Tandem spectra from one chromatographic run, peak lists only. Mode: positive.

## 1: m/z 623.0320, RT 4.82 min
289.9427; 5 | 331.9532; 10 | 351.9589; 6 | 393.9716; 20 | 413.9770; 11 | 415.9718; 12 | 455.9880; 16 | 457.9824; 7 |
475.9930; 19 | 477.9898; 36 | 540.0052; 89 | 541.0110; 12 | 558.0158; 31 | 623.0314; 100

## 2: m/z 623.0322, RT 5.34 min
289.9445; 6 | 331.9531; 11 | 351.9586; 8 | 353.9539; 5 | 393.9702; 22 | 413.9760; 12 | 415.9723; 13 | 455.9870; 17 |
475.9933; 22 | 477.9889; 35 | 540.0055; 100 | 541.0082; 11 | 558.0161; 33 | 623.0312; 87

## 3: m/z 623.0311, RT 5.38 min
289.9448; 5 | 331.9540; 9 | 351.9596; 7 | 393.9702; 17 | 413.9780; 11 | 415.9743; 11 | 455.9877; 15 | 457.9846; 6 |
475.9933; 17 | 477.9882; 31 | 540.0052; 90 | 541.0092; 11 | 558.0162; 28 | 623.0319; 100

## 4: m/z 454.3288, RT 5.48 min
104.1081; 79 | 105.1113; 5 | 125.0008; 18 | 184.0741; 100 | 185.0779; 5 | 454.3291; 23

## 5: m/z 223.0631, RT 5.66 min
97.0050; 16 | 113.9641; 24 | 131.9729; 28 | 155.9705; 17 | 169.0346; 22 | 177.1160; 22 | 190.9987; 41 | 192.0006; 22 |
192.9951; 22 | 207.0329; 98 | 208.0332; 43 | 209.0101; 100 | 210.0083; 46 | 217.0065; 16

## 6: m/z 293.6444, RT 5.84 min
95.0841; 9 | 104.1042; 14 | 182.0242; 9 | 184.0761; 17 | 214.9402; 33 | 237.9916; 25 | 239.2433; 9 | 240.9618; 11 |
252.9552; 34 | 254.0075; 18 | 256.0037; 100 | 270.9651; 30 | 272.0150; 12 | 274.0143; 52

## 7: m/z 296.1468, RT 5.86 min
104.1093; 7 | 109.1013; 6 | 184.0734; 6 | 214.9405; 27 | 237.9910; 12 | 240.1003; 13 | 252.9541; 10 | 254.0165; 4 |
256.0026; 100 | 257.0058; 9 | 258.0140; 4 | 270.9652; 23 | 272.0169; 5 | 274.0125; 34

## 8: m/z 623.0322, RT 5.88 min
289.9415; 5 | 331.9531; 9 | 351.9605; 10 | 393.9695; 21 | 413.9758; 14 | 415.9724; 14 | 455.9868; 17 | 457.9825; 6 |
475.9937; 24 | 477.9886; 36 | 540.0055; 92 | 541.0092; 10 | 558.0146; 34 | 623.0318; 100

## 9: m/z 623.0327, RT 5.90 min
289.9425; 6 | 331.9547; 11 | 351.9599; 6 | 393.9705; 22 | 413.9762; 14 | 415.9718; 13 | 455.9870; 17 | 457.9857; 6 |
475.9930; 23 | 477.9892; 39 | 540.0060; 100 | 541.0072; 10 | 558.0176; 30 | 623.0319; 100

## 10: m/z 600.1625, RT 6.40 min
104.1087; 3 | 155.0100; 17 | 173.0230; 4 | 256.0030; 3 | 261.0341; 2 | 267.2693; 3 | 317.0659; 3 | 335.0776; 4 |
336.0933; 2 | 341.3057; 100 | 342.3085; 24 | 429.3211; 3 | 522.2745; 2

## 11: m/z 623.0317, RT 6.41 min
289.9423; 7 | 331.9540; 13 | 351.9610; 8 | 393.9714; 22 | 413.9767; 13 | 415.9724; 14 | 455.9875; 19 | 457.9815; 6 |
475.9930; 23 | 477.9889; 38 | 540.0059; 100 | 541.0093; 12 | 558.0157; 33 | 623.0312; 97

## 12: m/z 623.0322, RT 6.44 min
289.9433; 6 | 331.9533; 11 | 351.9590; 9 | 393.9702; 21 | 413.9762; 15 | 415.9733; 14 | 455.9876; 20 | 457.9852; 7 |
475.9950; 21 | 477.9896; 41 | 540.0065; 100 | 541.0080; 11 | 558.0155; 35 | 623.0313; 91

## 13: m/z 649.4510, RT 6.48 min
133.0866; 1 | 134.9632; 1 | 168.9444; 1 | 177.1149; 1 | 179.0116; 1 | 214.9424; 1 | 244.8623; 1 | 425.1408; 1 |
470.7186; 1 | 622.0258; 1 | 649.4492; 100

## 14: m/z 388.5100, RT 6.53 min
133.9714; 5 | 385.2913; 15 | 386.2966; 100

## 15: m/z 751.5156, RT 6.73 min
115.9698; 1 | 129.0541; 1 | 184.0733; 3 | 239.1435; 1 | 496.2999; 1 | 540.0037; 4 | 602.0211; 2 | 622.0320; 2 |
691.9202; 1 | 709.9294; 1 | 711.9286; 2 | 729.9355; 3 | 747.9453; 1 | 751.5167; 100

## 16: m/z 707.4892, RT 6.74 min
133.0866; 1 | 184.0708; 1 | 213.1183; 1 | 221.1331; 1 | 352.9736; 1 | 360.7664; 1 | 371.1320; 1 | 375.2188; 1 |
414.9971; 1 | 622.0371; 2 | 634.9441; 1 | 643.9941; 1 | 645.0103; 1 | 707.4907; 100

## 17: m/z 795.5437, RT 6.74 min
477.9788; 3 | 540.0067; 18 | 541.0081; 5 | 602.0212; 7 | 622.0566; 4 | 691.9191; 6 | 711.9184; 14 | 712.9178; 4 |
729.9389; 25 | 730.9388; 4 | 731.9376; 9 | 747.9307; 5 | 748.9552; 4 | 795.5422; 100

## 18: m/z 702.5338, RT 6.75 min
117.0907; 7 | 133.0860; 100 | 134.0901; 7 | 165.0331; 7 | 177.1119; 62 | 178.1126; 13 | 221.1427; 21 | 222.1386; 6 |
361.0218; 7 | 459.2727; 12 | 503.3062; 44 | 504.3085; 9 | 644.0131; 24 | 702.5436; 10

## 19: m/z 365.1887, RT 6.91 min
165.0345; 10 | 179.0506; 17 | 233.0975; 10 | 279.0999; 16 | 281.1222; 27 | 283.1390; 10 | 297.1169; 39 | 299.1308; 100 |
300.1340; 14 | 301.1455; 41 | 302.1496; 11 | 319.1563; 78 | 320.1565; 26 | 337.1680; 47

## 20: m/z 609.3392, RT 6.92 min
97.0400; 1 | 109.1040; 2 | 113.0038; 1 | 228.9909; 1 | 401.9981; 2 | 464.1407; 1 | 607.3360; 3 | 609.3406; 100

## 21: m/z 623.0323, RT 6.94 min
289.9431; 7 | 331.9544; 12 | 351.9595; 9 | 393.9698; 22 | 413.9770; 16 | 415.9723; 15 | 455.9874; 19 | 457.9852; 8 |
475.9942; 23 | 477.9892; 38 | 540.0057; 100 | 541.0082; 11 | 558.0168; 34 | 623.0318; 97

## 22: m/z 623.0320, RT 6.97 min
289.9438; 8 | 331.9540; 12 | 351.9607; 10 | 393.9707; 23 | 413.9771; 18 | 415.9724; 15 | 455.9882; 19 | 457.9861; 7 |
475.9933; 22 | 477.9895; 41 | 540.0059; 100 | 541.0092; 13 | 558.0155; 38 | 623.0316; 93

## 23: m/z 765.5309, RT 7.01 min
190.9675; 3 | 206.2015; 3 | 209.1274; 3 | 243.8714; 3 | 355.2153; 2 | 447.2585; 2 | 622.0177; 3 | 656.9506; 2 |
678.9868; 3 | 695.9724; 5 | 696.9813; 2 | 721.9341; 2 | 765.5297; 100

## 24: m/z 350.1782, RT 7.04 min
165.0385; 8 | 179.0508; 8 | 189.0071; 9 | 255.0713; 9 | 257.0830; 11 | 305.1201; 16 | 307.1360; 51 | 308.1372; 10 |
309.1516; 22 | 323.1281; 9 | 325.1465; 47 | 326.1600; 12 | 327.1613; 100 | 328.1647; 17

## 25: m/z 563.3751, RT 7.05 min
257.0907; 3 | 305.1215; 3 | 307.1352; 14 | 308.1411; 3 | 309.1514; 19 | 310.1519; 5 | 323.1349; 2 | 325.1483; 12 |
326.1629; 5 | 327.1613; 100 | 328.1654; 19 | 329.1664; 2 | 350.1797; 3

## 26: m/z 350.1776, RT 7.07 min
151.0203; 18 | 165.0366; 21 | 175.0074; 12 | 179.0506; 10 | 189.0047; 9 | 193.0652; 10 | 229.0522; 15 | 305.1228; 20 |
307.1349; 44 | 308.1368; 12 | 309.1510; 18 | 323.1277; 15 | 325.1455; 60 | 327.1631; 100

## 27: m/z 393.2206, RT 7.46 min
165.0362; 9 | 174.9924; 9 | 271.1013; 9 | 285.1156; 11 | 307.1373; 22 | 309.1526; 19 | 311.1673; 23 | 325.1469; 38 |
327.1625; 100 | 328.1675; 13 | 329.1779; 43 | 347.1879; 96 | 348.1917; 16 | 365.1986; 31

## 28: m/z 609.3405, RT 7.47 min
309.1494; 5 | 311.1674; 10 | 327.1618; 17 | 328.1679; 5 | 329.1768; 44 | 330.1827; 7 | 346.1897; 4 | 347.1879; 100 |
348.1913; 20 | 349.1937; 4 | 364.2037; 3 | 365.1984; 29 | 366.2014; 5 | 609.3394; 32

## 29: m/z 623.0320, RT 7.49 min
289.9443; 6 | 331.9543; 10 | 351.9590; 7 | 393.9712; 19 | 413.9774; 14 | 415.9731; 11 | 455.9879; 17 | 457.9839; 6 |
475.9935; 21 | 477.9897; 33 | 540.0064; 93 | 541.0099; 10 | 558.0166; 30 | 623.0326; 100

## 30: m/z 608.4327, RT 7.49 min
184.0731; 4 | 309.1519; 4 | 311.1603; 10 | 327.1594; 17 | 328.1613; 5 | 329.1789; 30 | 330.1794; 8 | 345.1915; 7 |
346.2001; 4 | 347.1880; 100 | 348.1913; 16 | 365.1992; 35 | 366.1962; 8 | 370.2011; 5

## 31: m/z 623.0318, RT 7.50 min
289.9440; 7 | 331.9526; 10 | 351.9588; 8 | 393.9710; 21 | 413.9767; 16 | 415.9728; 16 | 455.9881; 22 | 457.9829; 8 |
475.9929; 25 | 477.9893; 39 | 540.0060; 100 | 541.0086; 10 | 558.0162; 32 | 623.0321; 89

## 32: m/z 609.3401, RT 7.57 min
121.1102; 2 | 207.1177; 2 | 250.1787; 9 | 282.2726; 2 | 299.0574; 2 | 309.2761; 3 | 327.2276; 71 | 328.2299; 17 |
329.2302; 5 | 355.1935; 3 | 571.3915; 2 | 606.4409; 2 | 607.3694; 2 | 609.3403; 100

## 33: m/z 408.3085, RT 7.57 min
136.0744; 12 | 150.0877; 19 | 164.1049; 17 | 178.1199; 24 | 192.1350; 12 | 206.1514; 16 | 220.1658; 4 | 248.1604; 10 |
249.1641; 5 | 250.1779; 100 | 251.1827; 16 | 266.1721; 41 | 267.1729; 9 | 406.2957; 4

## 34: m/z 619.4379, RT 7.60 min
331.9533; 10 | 335.1673; 11 | 337.1820; 15 | 355.1926; 81 | 356.1959; 21 | 393.9712; 20 | 413.9778; 14 | 415.9721; 13 |
455.9868; 18 | 475.9947; 24 | 477.9900; 40 | 540.0062; 100 | 541.0072; 8 | 558.0174; 32

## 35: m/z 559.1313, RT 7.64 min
223.0638; 22 | 224.0649; 13 | 225.0572; 29 | 227.0432; 9 | 287.0062; 10 | 300.0644; 13 | 301.0579; 19 | 302.0613; 11 |
303.0524; 7 | 304.0201; 7 | 318.7862; 7 | 358.0653; 13 | 557.4373; 8 | 559.1304; 100

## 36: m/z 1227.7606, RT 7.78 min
126.0548; 11 | 186.0747; 11 | 204.0882; 100 | 205.0916; 10 | 236.2345; 9 | 264.2690; 23 | 265.2767; 8 | 366.1421; 8 |
502.5008; 11 | 520.5097; 65 | 521.5132; 28 | 539.5191; 7 | 844.6197; 19 | 845.6202; 8

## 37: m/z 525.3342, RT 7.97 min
111.1168; 5 | 183.1869; 6 | 184.0725; 15 | 298.2838; 6 | 350.2120; 5 | 478.4588; 6 | 522.5990; 8 | 523.3448; 7 |
525.3319; 100

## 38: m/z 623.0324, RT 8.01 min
289.9449; 6 | 331.9541; 14 | 351.9597; 9 | 393.9713; 23 | 413.9776; 13 | 415.9705; 14 | 455.9876; 20 | 457.9817; 6 |
475.9943; 21 | 477.9891; 38 | 540.0071; 97 | 541.0068; 11 | 558.0162; 34 | 623.0324; 100

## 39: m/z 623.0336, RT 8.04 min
289.9438; 5 | 331.9550; 10 | 351.9612; 10 | 393.9709; 20 | 413.9779; 14 | 415.9731; 15 | 455.9874; 19 | 457.9861; 6 |
475.9949; 21 | 477.9904; 40 | 540.0075; 100 | 541.0101; 11 | 558.0170; 32 | 623.0336; 94

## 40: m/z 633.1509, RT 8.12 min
223.0650; 11 | 224.0656; 11 | 225.0441; 13 | 227.0419; 12 | 285.0106; 12 | 299.0589; 22 | 300.0593; 10 | 301.0576; 15 |
356.0741; 9 | 357.0644; 19 | 358.0617; 10 | 361.0283; 13 | 373.1034; 8 | 633.1512; 100

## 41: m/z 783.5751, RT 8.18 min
184.0737; 7 | 235.1822; 2 | 281.1673; 4 | 301.1355; 3 | 393.2980; 100 | 394.3029; 24 | 395.2984; 2 | 413.2658; 59 |
414.2672; 13 | 415.2795; 3

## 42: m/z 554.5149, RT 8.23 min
226.2550; 36 | 227.2568; 9 | 264.2653; 14 | 460.4861; 30 | 472.4954; 17 | 490.5014; 37 | 491.4983; 15 | 506.4917; 83 |
507.4948; 35 | 518.4927; 40 | 519.4972; 16 | 536.5025; 100 | 537.5063; 48 | 538.5049; 10

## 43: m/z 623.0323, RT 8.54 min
289.9424; 7 | 331.9530; 10 | 351.9590; 7 | 393.9709; 23 | 413.9758; 13 | 415.9726; 13 | 455.9871; 19 | 457.9832; 6 |
475.9943; 22 | 477.9907; 34 | 540.0063; 100 | 541.0074; 12 | 558.0166; 31 | 623.0321; 94

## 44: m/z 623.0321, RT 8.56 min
289.9441; 6 | 331.9538; 10 | 351.9601; 10 | 393.9707; 22 | 413.9766; 16 | 415.9728; 12 | 455.9877; 18 | 457.9829; 7 |
475.9937; 23 | 477.9896; 39 | 540.0064; 100 | 541.0086; 12 | 558.0174; 29 | 623.0328; 99

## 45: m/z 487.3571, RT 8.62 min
229.2452; 3 | 236.2338; 4 | 259.1119; 4 | 262.0937; 2 | 277.1229; 100 | 278.1259; 22 | 279.1288; 6 | 319.1674; 36 |
320.1706; 7 | 466.4584; 3 | 485.3868; 3 | 487.3563; 6

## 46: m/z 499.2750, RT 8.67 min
121.1023; 7 | 224.2349; 8 | 236.2375; 36 | 237.2399; 15 | 250.2573; 17 | 251.2491; 12 | 252.2740; 6 | 254.2450; 10 |
264.2672; 33 | 265.2778; 7 | 268.2688; 6 | 283.2879; 8 | 457.3454; 11 | 499.2771; 100

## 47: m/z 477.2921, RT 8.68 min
109.1044; 6 | 147.1173; 8 | 236.2370; 23 | 250.2509; 13 | 253.0417; 100 | 254.0470; 12 | 254.2429; 8 | 264.2649; 8 |
271.0499; 6 | 309.1102; 45 | 310.1079; 13 | 328.1258; 6 | 365.1680; 24 | 366.1771; 7

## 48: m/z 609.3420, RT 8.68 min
133.1013; 3 | 134.0718; 3 | 164.9235; 6 | 223.0650; 3 | 354.3056; 3 | 373.1992; 3 | 387.1539; 3 | 606.3788; 4 |
606.4722; 3 | 607.2267; 3 | 607.3326; 3 | 609.3383; 100

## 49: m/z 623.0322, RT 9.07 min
289.9435; 7 | 331.9553; 13 | 351.9595; 9 | 393.9712; 22 | 413.9773; 15 | 415.9730; 16 | 455.9878; 18 | 457.9871; 7 |
475.9940; 25 | 477.9898; 37 | 540.0071; 100 | 541.0099; 11 | 558.0178; 33 | 623.0326; 90

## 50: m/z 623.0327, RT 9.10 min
289.9436; 7 | 331.9547; 13 | 351.9605; 9 | 393.9712; 24 | 413.9759; 15 | 415.9721; 12 | 455.9890; 20 | 457.9831; 6 |
475.9930; 21 | 477.9892; 38 | 540.0070; 100 | 541.0106; 11 | 558.0183; 35 | 623.0328; 91

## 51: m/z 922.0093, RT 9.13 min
252.2669; 6 | 264.2689; 46 | 265.2719; 11 | 266.2752; 2 | 282.2762; 7 | 546.5546; 2 | 558.5557; 4 | 559.5736; 2 |
576.5732; 14 | 577.5774; 10 | 677.9846; 1 | 789.9853; 3 | 901.6797; 2 | 922.0117; 100

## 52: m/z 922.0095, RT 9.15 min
236.2378; 10 | 252.2705; 8 | 253.2744; 3 | 264.2694; 68 | 265.2716; 20 | 282.2783; 8 | 558.5611; 7 | 559.5646; 4 |
560.5742; 2 | 576.5722; 21 | 577.5755; 18 | 578.5797; 4 | 789.9938; 2 | 922.0094; 100

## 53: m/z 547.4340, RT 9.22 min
95.0870; 3 | 193.0131; 2 | 236.2355; 2 | 250.2538; 12 | 252.2686; 12 | 264.2687; 100 | 265.2708; 7 | 282.2798; 19 |
283.2813; 2 | 547.4316; 16

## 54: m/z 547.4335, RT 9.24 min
107.0868; 8 | 149.1282; 4 | 184.0967; 3 | 252.2710; 12 | 253.2841; 3 | 264.2687; 100 | 271.2256; 9 | 282.2810; 20 |
298.3632; 3 | 376.3168; 3 | 494.0096; 5 | 532.5055; 4 | 544.5474; 3 | 545.4065; 7

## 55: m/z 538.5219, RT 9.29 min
167.0592; 4 | 224.2372; 4 | 236.2359; 38 | 250.2526; 4 | 252.2688; 15 | 256.2614; 7 | 264.2684; 100 | 265.2734; 13 |
281.2964; 5 | 282.2800; 43 | 283.2760; 7 | 284.2912; 5 | 299.0615; 8 | 344.9770; 4

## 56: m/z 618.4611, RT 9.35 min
331.9518; 11 | 351.9619; 7 | 373.9620; 7 | 393.9706; 16 | 413.9799; 11 | 415.9703; 13 | 455.9867; 15 | 457.9836; 8 |
475.9940; 25 | 477.9894; 31 | 540.0077; 100 | 558.0173; 26 | 560.5001; 74 | 561.5035; 27

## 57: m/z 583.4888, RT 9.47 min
254.2829; 4 | 264.2726; 4 | 282.2767; 14 | 283.2710; 3 | 284.2914; 5 | 300.2941; 6 | 310.3133; 5 | 318.3069; 4 |
488.5217; 4 | 548.5383; 4 | 549.5483; 4 | 558.0131; 6 | 566.5602; 7 | 583.4883; 100

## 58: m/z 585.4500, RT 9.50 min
165.0919; 7 | 254.2825; 7 | 264.2664; 20 | 282.2788; 18 | 283.2754; 11 | 284.2872; 8 | 300.2911; 20 | 529.3912; 7 |
538.5452; 8 | 558.0148; 13 | 565.5452; 7 | 566.5392; 19 | 583.4940; 22 | 585.4488; 100

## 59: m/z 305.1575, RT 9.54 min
212.2388; 9 | 303.1752; 7 | 303.3094; 5 | 305.1586; 100

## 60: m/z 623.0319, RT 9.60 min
289.9484; 8 | 331.9547; 11 | 351.9639; 8 | 393.9713; 20 | 413.9753; 14 | 415.9726; 16 | 455.9885; 16 | 457.9836; 8 |
475.9962; 17 | 477.9898; 38 | 540.0071; 100 | 541.0070; 14 | 558.0167; 31 | 623.0330; 98

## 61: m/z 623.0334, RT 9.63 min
289.9438; 7 | 331.9557; 15 | 351.9591; 10 | 393.9709; 23 | 413.9782; 13 | 415.9734; 15 | 455.9874; 22 | 457.9843; 6 |
475.9944; 23 | 477.9891; 36 | 540.0063; 100 | 541.0077; 11 | 558.0145; 34 | 623.0321; 89

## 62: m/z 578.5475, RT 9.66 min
237.2223; 5 | 250.2502; 15 | 251.2615; 9 | 252.2660; 8 | 264.2690; 100 | 266.2787; 7 | 268.2605; 6 | 278.2843; 52 |
279.2920; 14 | 282.2761; 27 | 292.3093; 7 | 297.2936; 6 | 575.4230; 17 | 576.4276; 9

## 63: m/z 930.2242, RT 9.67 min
300.0663; 13 | 355.0691; 20 | 356.0702; 19 | 357.0700; 25 | 359.0288; 16 | 359.0636; 8 | 362.0348; 8 | 371.1056; 6 |
372.0956; 7 | 373.0899; 10 | 429.0897; 11 | 431.0873; 8 | 503.1073; 8 | 930.2251; 100

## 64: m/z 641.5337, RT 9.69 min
96.9253; 5 | 221.1819; 4 | 297.2042; 5 | 311.2985; 4 | 639.4093; 6 | 641.5317; 100

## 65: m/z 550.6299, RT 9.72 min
171.0641; 4 | 194.0159; 4 | 218.9713; 4 | 282.2820; 4 | 297.2445; 4 | 298.3423; 5 | 436.2116; 4 | 437.2678; 4 |
494.0099; 4 | 550.6259; 100

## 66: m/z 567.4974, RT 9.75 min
196.8695; 3 | 231.0575; 3 | 264.2673; 12 | 281.2936; 3 | 282.2796; 16 | 284.2953; 3 | 299.3033; 4 | 310.3102; 14 |
311.3094; 7 | 327.3392; 4 | 564.6201; 7 | 565.4816; 5 | 565.6107; 4 | 567.4926; 100

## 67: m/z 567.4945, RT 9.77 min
264.2671; 68 | 265.2732; 12 | 282.2807; 24 | 283.2887; 5 | 284.2985; 4 | 292.2981; 4 | 309.3284; 8 | 310.3104; 22 |
311.3056; 6 | 327.3384; 5 | 564.5987; 5 | 565.4774; 10 | 565.6041; 4 | 567.4944; 100

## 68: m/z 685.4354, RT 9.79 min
685.4351; 100

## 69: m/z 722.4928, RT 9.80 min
439.2038; 5 | 495.2654; 28 | 496.2692; 9 | 551.3291; 28 | 552.3325; 9 | 607.3910; 23 | 608.3933; 9 | 663.4541; 13 |
664.4573; 6 | 685.4351; 100 | 686.4393; 4

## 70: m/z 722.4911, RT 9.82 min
439.2014; 6 | 495.2649; 29 | 496.2703; 8 | 551.3271; 27 | 552.3290; 10 | 607.3889; 19 | 608.3914; 7 | 609.3958; 3 |
663.4492; 11 | 664.4586; 4 | 685.4337; 100 | 686.4365; 4

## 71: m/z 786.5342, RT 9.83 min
123.0917; 7 | 124.0875; 100 | 125.0859; 24 | 439.1968; 3 | 495.2642; 14 | 496.2711; 7 | 497.2677; 2 | 551.3241; 21 |
552.3310; 12 | 607.3872; 14 | 608.3915; 6 | 663.4498; 12 | 664.4608; 9

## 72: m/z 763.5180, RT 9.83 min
98.0744; 6 | 100.1142; 16 | 101.0722; 100 | 102.1277; 24 | 103.1362; 5 | 104.0482; 6 | 399.2061; 5 | 546.4598; 5 |
551.3370; 10 | 559.5181; 13 | 560.5048; 5 | 607.3765; 7 | 661.1248; 5

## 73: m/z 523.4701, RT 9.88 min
151.0934; 3 | 156.9904; 2 | 165.0854; 3 | 179.1040; 2 | 523.4694; 100

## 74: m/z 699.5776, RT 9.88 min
109.1012; 3 | 135.0031; 2 | 218.0773; 2 | 233.1839; 2 | 303.0147; 2 | 401.1959; 2 | 559.5135; 4 | 563.4676; 2 |
588.5283; 3 | 614.5500; 4 | 640.9768; 2 | 697.5481; 3 | 699.5739; 100

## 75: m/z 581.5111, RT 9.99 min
107.9721; 2 | 184.9817; 2 | 251.1138; 2 | 254.2826; 3 | 289.1883; 3 | 296.3308; 2 | 566.5601; 3 | 578.6547; 3 |
579.4975; 11 | 581.5130; 100

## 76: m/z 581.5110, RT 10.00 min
118.9829; 3 | 192.0171; 4 | 259.1590; 3 | 278.2794; 4 | 324.1602; 4 | 578.6204; 3 | 579.4969; 14 | 581.5151; 100

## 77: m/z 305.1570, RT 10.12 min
212.2364; 23 | 288.2459; 7 | 303.1749; 6 | 305.1574; 100

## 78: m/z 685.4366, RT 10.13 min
167.0640; 7 | 221.0831; 6 | 616.5798; 10 | 617.4964; 12 | 682.5651; 7 | 683.5075; 11 | 683.5821; 42 | 685.4363; 100

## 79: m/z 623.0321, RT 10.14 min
287.9482; 9 | 331.9543; 13 | 351.9580; 9 | 353.9588; 11 | 393.9706; 17 | 413.9760; 9 | 415.9755; 15 | 455.9897; 15 |
475.9930; 16 | 477.9888; 35 | 540.0077; 100 | 541.0104; 12 | 558.0182; 32 | 623.0323; 88

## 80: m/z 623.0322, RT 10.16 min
289.9466; 7 | 331.9546; 13 | 351.9600; 12 | 393.9705; 18 | 413.9847; 12 | 415.9749; 15 | 455.9863; 22 | 475.9957; 36 |
477.9893; 46 | 478.9876; 6 | 540.0064; 100 | 541.0131; 10 | 558.0195; 35 | 623.0319; 84

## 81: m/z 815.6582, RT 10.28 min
121.1008; 4 | 264.2680; 12 | 282.2874; 5 | 596.3400; 5 | 815.6528; 100

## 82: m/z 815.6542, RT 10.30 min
212.9971; 4 | 222.1613; 4 | 264.2721; 7 | 335.9918; 3 | 340.2901; 4 | 370.3631; 3 | 371.1492; 3 | 419.2129; 4 |
633.6342; 4 | 815.6560; 100

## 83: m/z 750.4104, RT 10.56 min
616.5576; 2 | 693.3383; 3 | 693.3964; 2 | 709.3825; 100 | 710.3823; 51 | 711.3836; 49 | 712.3852; 17 | 713.3950; 4 |
750.4135; 4

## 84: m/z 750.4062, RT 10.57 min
693.3555; 2 | 709.3801; 100 | 710.3851; 48 | 711.3796; 54 | 712.3803; 14 | 713.3876; 3 | 750.4122; 2

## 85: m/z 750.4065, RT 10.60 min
693.3482; 3 | 709.3796; 100 | 710.3840; 46 | 711.3798; 48 | 712.3829; 15 | 713.3825; 2

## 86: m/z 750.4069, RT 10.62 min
693.3487; 3 | 709.3799; 100 | 710.3832; 48 | 711.3810; 48 | 712.3844; 14 | 713.3849; 3 | 750.4031; 3

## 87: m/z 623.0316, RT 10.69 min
289.9492; 11 | 349.9713; 12 | 393.9750; 23 | 413.9800; 18 | 415.9704; 9 | 455.9861; 30 | 457.9844; 11 | 475.9921; 23 |
477.9900; 35 | 478.9964; 15 | 540.0072; 93 | 541.0061; 10 | 558.0205; 30 | 623.0322; 100

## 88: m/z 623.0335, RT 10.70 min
248.9822; 13 | 289.9403; 14 | 331.9564; 16 | 371.9621; 9 | 393.9686; 33 | 413.9796; 13 | 415.9717; 10 | 455.9956; 17 |
475.9939; 24 | 477.9921; 49 | 540.0092; 100 | 541.0132; 13 | 558.0119; 29 | 623.0345; 95

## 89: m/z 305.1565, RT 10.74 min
212.2381; 15 | 303.1370; 6 | 303.1784; 8 | 305.1563; 100

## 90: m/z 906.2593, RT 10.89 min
167.0555; 45 | 225.0435; 40 | 239.0953; 100 | 240.0981; 19 | 299.0621; 81 | 355.0706; 96 | 356.0732; 31 | 357.0674; 27 |
359.0289; 77 | 360.0316; 20 | 373.0792; 19 | 429.0898; 87 | 430.0898; 33 | 431.0858; 19

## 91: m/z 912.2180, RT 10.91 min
167.0580; 42 | 225.0433; 56 | 239.0940; 89 | 240.0953; 40 | 299.0595; 39 | 300.0628; 40 | 355.0641; 39 | 356.0711; 48 |
357.0660; 100 | 359.0303; 49 | 361.0255; 41 | 429.0919; 35 | 431.0877; 48 | 912.2194; 51

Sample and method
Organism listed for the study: Chordata
Mass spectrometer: maXis
Health: no disease reported
Extract: methanol (100%)
Method: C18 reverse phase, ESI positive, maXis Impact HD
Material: feces (bile acid extract)
Animal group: mammal
Data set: TEST Bile Acids
Tags: Bile Acids
Accession: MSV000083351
